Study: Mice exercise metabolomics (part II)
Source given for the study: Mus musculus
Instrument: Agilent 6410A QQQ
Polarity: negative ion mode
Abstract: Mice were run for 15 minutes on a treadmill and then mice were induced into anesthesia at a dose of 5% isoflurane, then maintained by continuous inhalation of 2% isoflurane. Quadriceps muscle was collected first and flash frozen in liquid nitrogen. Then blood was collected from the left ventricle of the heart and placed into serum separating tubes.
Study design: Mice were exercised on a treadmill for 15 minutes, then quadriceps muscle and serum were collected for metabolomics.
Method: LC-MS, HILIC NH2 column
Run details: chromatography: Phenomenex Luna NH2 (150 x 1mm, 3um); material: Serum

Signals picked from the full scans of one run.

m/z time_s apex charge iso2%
241.218 313 1.1e3 - -
330.979 313 9.0e2 - -
152.045 314 2.2e3 - -
115.070 314 1.8e3 - -
334.153 314 1.2e3 - -
153.021 314 1.1e3 - -
317.117 314 1.1e3 - -
334.150 315 1.0e3 - -
216.038 316 9.5e2 - -
584.249 316 9.1e2 1 -
138.019 317 1.2e3 - -
177.043 317 8.8e2 - -
147.046 318 2.6e3 - -
417.073 318 1.2e3 - -
280.984 318 1.2e3 - -
138.023 318 1.1e3 - -
343.126 318 1.0e3 - -
840.543 318 8.8e2 - -
341.105 319 1.4e3 - -
329.094 319 1.1e3 - -
187.130 319 9.9e2 - -
164.189 319 9.3e2 - -
245.981 319 9.2e2 - -
292.163 319 9.1e2 - -
330.980 320 1.1e3 - -
165.078 321 3.3e3 - -
342.133 321 1.4e3 - -
345.092 321 1.4e3 - -
538.191 321 1.3e3 - -
204.087 322 2.1e3 - -
227.202 322 1.8e3 - -
92.929 323 1.9e3 - -
404.106 323 1.3e3 - -
248.044 324 1.9e3 - -
263.060 324 1.3e3 - -
325.026 324 1.1e3 - -
221.069 325 1.5e3 - -
381.097 325 1.0e3 - -
121.030 325 9.2e2 - -
916.607 325 9.0e2 - -
316.117 327 4.2e3 - -
161.047 327 2.0e3 - -
890.595 328 9.5e2 - -
101.026 329 8.7e2 - -
343.122 330 1.1e3 - -
225.080 330 9.7e2 - -
331.109 330 9.4e2 - -
1180.740 331 2.7e3 - -
907.532 331 1.4e3 - -
481.116 331 9.2e2 - -
315.255 332 3.6e3 1 -
404.106 332 1.1e3 - -
437.045 332 9.6e2 - -
274.054 333 2.0e3 - -
213.965 333 1.8e3 - -
271.087 333 1.3e3 - -
244.987 333 8.9e2 - -
888.575 334 2.8e3 - -
141.018 334 1.9e3 - -
380.089 335 2.5e3 - -
906.530 335 2.1e3 - -
288.072 335 1.0e3 - -
1179.737 336 4.1e3 - -
351.231 336 2.1e3 - -
197.810 336 1.9e3 - -
221.073 336 1.5e3 - -
435.046 336 1.3e3 - -
353.229 336 9.7e2 - -
134.896 337 2.8e3 - -
908.542 337 2.6e3 - -
889.579 337 1.7e3 1 -
190.022 337 9.9e2 - -
211.066 337 9.1e2 - -
263.058 338 1.8e3 - -
318.099 338 1.3e3 - -
208.936 339 1.5e3 - -
280.986 339 1.3e3 - -
265.147 339 9.3e2 - -
1181.743 340 1.3e3 - -
171.010 340 1.2e3 - -
884.541 341 4.3e3 - -
866.586 341 1.1e3 1 -
241.217 341 9.8e2 - -
318.094 341 9.4e2 - -
868.603 341 9.0e2 1 -
870.623 343 2.2e3 1 -
339.036 343 1.9e3 - -
325.021 343 1.2e3 - -
789.551 343 1.1e3 - -
271.090 343 1.1e3 - -
644.960 343 1.0e3 - -
878.498 344 4.2e3 - -
862.561 344 3.3e3 1 -
180.991 344 1.4e3 - -
864.575 345 1.9e3 1 -
858.616 345 1.2e3 1 -
341.112 345 1.1e3 - -
220.120 345 1.0e3 - -
313.240 345 8.9e2 - -
987.581 346 2.6e3 1 -
241.221 346 9.1e2 - -
844.608 347 3.9e3 1 -
879.502 347 2.5e3 - -
199.007 347 1.3e3 - -
121.031 348 1.0e3 - -
860.546 350 2.8e3 1 -
180.036 352 2.1e3 - -
199.169 352 9.7e2 - -
855.503 353 2.1e3 - -
161.045 353 1.1e3 - -
173.115 354 1.4e3 - -
744.954 354 8.7e2 - -
857.517 355 3.0e3 1 -
854.498 356 3.5e3 - -
221.079 356 1.3e3 - -
842.591 358 2.4e3 1 -
235.180 358 1.6e3 - -
271.087 358 1.2e3 - -
235.183 359 1.4e3 - -
241.216 359 9.2e2 - -
747.498 361 2.6e3 1 29
895.496 362 1.7e3 - -
124.993 363 1.9e3 - -
852.486 365 1.7e3 1 -
914.471 365 1.2e3 - -
896.502 366 9.7e2 - -
594.964 366 8.6e2 - -
806.985 367 8.6e2 - -
816.573 368 3.6e3 1 -
171.013 368 2.0e3 - -
180.991 368 1.3e3 - -
131.058 370 1.6e3 - -
792.518 371 2.8e3 - -
645.304 371 1.8e3 1 -
802.559 371 1.1e3 - -
870.499 371 9.3e2 1 -
82.956 373 2.4e3 - -
241.217 373 1.1e3 - -
772.548 374 1.8e3 1 -
793.520 374 9.6e2 - -
201.117 374 9.3e2 - -
828.483 375 2.2e3 1 -
864.460 375 2.0e3 1 59
644.295 375 1.6e3 - -
207.015 375 1.3e3 - -
792.529 377 2.1e3 - -
494.970 377 1.1e3 - -
868.486 377 1.0e3 - -
794.951 377 9.0e2 - -
643.289 378 3.5e3 - -
271.086 378 1.0e3 - -
701.510 378 9.0e2 - -
622.311 379 1.1e3 - -
159.106 379 1.1e3 - -
126.906 380 2.0e3 - -
128.036 380 1.3e3 - -
846.505 381 3.0e3 - -
894.505 381 1.5e3 1 -
380.978 381 9.8e2 - -
770.533 381 9.5e2 1 -
622.304 382 9.2e2 - -
287.224 383 1.2e3 - -
157.087 383 1.2e3 - -
265.149 383 1.0e3 - -
782.498 384 4.4e3 1 -
847.509 384 1.7e3 - -
177.043 384 1.2e3 - -
744.952 384 1.1e3 - -
215.035 384 1.1e3 - -
804.486 384 1.0e3 1 -
194.095 384 9.4e2 - -
784.513 385 4.5e3 1 -
325.022 385 2.1e3 - -
230.988 385 1.6e3 - -
844.491 385 1.3e3 1 -
210.932 385 1.2e3 - -
774.533 386 3.8e3 1 16
263.056 386 2.2e3 - -
330.084 386 1.1e3 - -
339.035 387 2.0e3 - -
403.230 387 1.1e3 - -
772.531 387 1.1e3 - -
868.497 387 9.0e2 - -
597.305 388 3.4e3 1 -
744.520 388 1.8e3 1 -
201.115 389 4.2e3 1 -
403.235 389 1.4e3 - -
341.034 389 1.1e3 - -
870.518 389 1.0e3 - -
367.223 389 9.6e2 - -
262.060 389 8.8e2 - -
171.105 390 4.4e3 - -
134.896 390 2.5e3 - -
129.057 390 2.3e3 - -
256.238 391 1.5e3 - -
846.522 392 2.6e3 1 -
763.528 392 1.5e3 1 -
329.093 392 1.2e3 - -
644.957 392 8.7e2 - -
825.550 393 2.7e3 1 16
